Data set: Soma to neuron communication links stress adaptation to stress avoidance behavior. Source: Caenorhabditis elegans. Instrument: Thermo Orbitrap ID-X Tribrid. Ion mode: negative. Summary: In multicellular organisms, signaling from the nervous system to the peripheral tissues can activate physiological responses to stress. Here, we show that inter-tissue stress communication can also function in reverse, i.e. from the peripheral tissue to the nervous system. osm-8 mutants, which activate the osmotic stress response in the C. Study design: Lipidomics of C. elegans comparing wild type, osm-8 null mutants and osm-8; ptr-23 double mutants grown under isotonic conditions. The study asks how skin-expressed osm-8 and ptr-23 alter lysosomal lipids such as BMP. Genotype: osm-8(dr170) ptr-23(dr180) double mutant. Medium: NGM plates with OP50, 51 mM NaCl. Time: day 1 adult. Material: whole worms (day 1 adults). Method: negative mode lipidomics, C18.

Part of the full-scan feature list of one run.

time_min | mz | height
6.60 | 326.315 | 4.8e4
6.60 | 474.286 | 4.8e4
6.60 | 416.200 | 4.5e4
6.63 | 309.280 | 3.1e5
6.63 | 477.270 | 1.4e5
6.63 | 401.254 | 9.0e4
6.63 | 483.369 | 5.3e4
6.63 | 525.416 | 4.7e4
6.63 | 474.242 | 4.4e4
6.65 | 966.546 | 3.7e5
6.65 | 887.519 | 9.9e4
6.65 | 467.374 | 6.2e4
6.65 | 397.259 | 5.8e4
6.65 | 281.176 | 5.7e4
6.65 | 543.317 | 5.0e4
6.68 | 620.414 | 2.5e5
6.68 | 774.529 | 1.4e5
6.68 | 395.316 | 5.9e4
6.68 | 415.161 | 4.5e4
6.70 | 912.595 | 5.7e4
6.70 | 383.316 | 4.7e4
6.70 | 446.247 | 4.4e4
6.70 | 479.447 | 4.4e4
6.73 | 441.358 | 1.5e5
6.75 | 844.570 | 1.5e5
6.75 | 773.516 | 8.0e4
6.75 | 768.482 | 6.5e4
6.75 | 910.581 | 6.4e4
6.75 | 564.427 | 6.1e4
6.75 | 898.580 | 5.5e4
6.75 | 388.205 | 5.0e4
6.78 | 880.570 | 1.4e5
6.78 | 845.506 | 1.4e5
6.81 | 750.534 | 1.1e5
6.81 | 646.347 | 6.5e4
6.81 | 392.200 | 4.7e4
6.83 | 784.513 | 1.9e5
6.83 | 772.512 | 1.6e5
6.86 | 810.507 | 1.6e5
6.86 | 888.596 | 1.4e5
6.86 | 794.497 | 1.3e5
6.86 | 379.283 | 5.4e4
6.86 | 371.134 | 4.3e4
6.88 | 755.465 | 2.9e5
6.88 | 705.449 | 1.1e5
6.88 | 337.236 | 5.2e4
6.91 | 954.546 | 8.0e4
6.93 | 811.532 | 1.7e5
6.93 | 900.596 | 8.4e4
6.93 | 313.078 | 6.0e4
6.93 | 742.502 | 5.1e4
6.96 | 563.235 | 3.7e5
6.96 | 760.549 | 5.2e4
6.96 | 912.596 | 4.9e4
6.98 | 776.546 | 1.2e5
6.98 | 944.553 | 7.6e4
6.98 | 491.213 | 5.4e4
6.98 | 284.122 | 4.7e4
7.01 | 775.455 | 8.1e4
7.01 | 645.295 | 7.7e4
7.01 | 305.124 | 6.1e4
7.01 | 453.234 | 4.7e4
7.01 | 483.332 | 4.6e4
7.01 | 499.291 | 4.4e4
7.03 | 846.528 | 1.4e5
7.03 | 583.189 | 8.9e4
7.03 | 409.332 | 4.8e4
7.03 | 258.143 | 4.6e4
7.06 | 942.546 | 3.6e5
7.06 | 796.513 | 2.2e5
7.06 | 863.519 | 8.3e4
7.06 | 511.400 | 5.5e4
7.06 | 700.491 | 5.5e4
7.06 | 573.328 | 5.2e4
7.06 | 880.570 | 5.0e4
7.06 | 401.291 | 4.6e4
7.08 | 760.513 | 1.7e5
7.08 | 1024.549 | 7.5e4
7.08 | 605.318 | 6.8e4
7.08 | 836.500 | 5.8e4
7.08 | 551.271 | 4.7e4
7.08 | 607.333 | 4.6e4
7.11 | 339.327 | 1.7e5
7.11 | 904.531 | 6.5e4
7.14 | 778.502 | 1.4e5
7.14 | 756.517 | 9.8e4
7.14 | 780.517 | 7.6e4
7.14 | 415.343 | 7.3e4
7.16 | 930.547 | 7.4e4
7.16 | 379.283 | 6.3e4
7.16 | 589.286 | 4.7e4
7.16 | 910.581 | 4.4e4
7.19 | 501.234 | 9.4e4
7.21 | 731.465 | 3.1e5
7.21 | 503.213 | 1.1e5
7.21 | 393.213 | 5.4e4
7.21 | 577.286 | 5.4e4
7.21 | 388.205 | 5.2e4
7.21 | 549.255 | 5.1e4
7.21 | 433.171 | 4.5e4
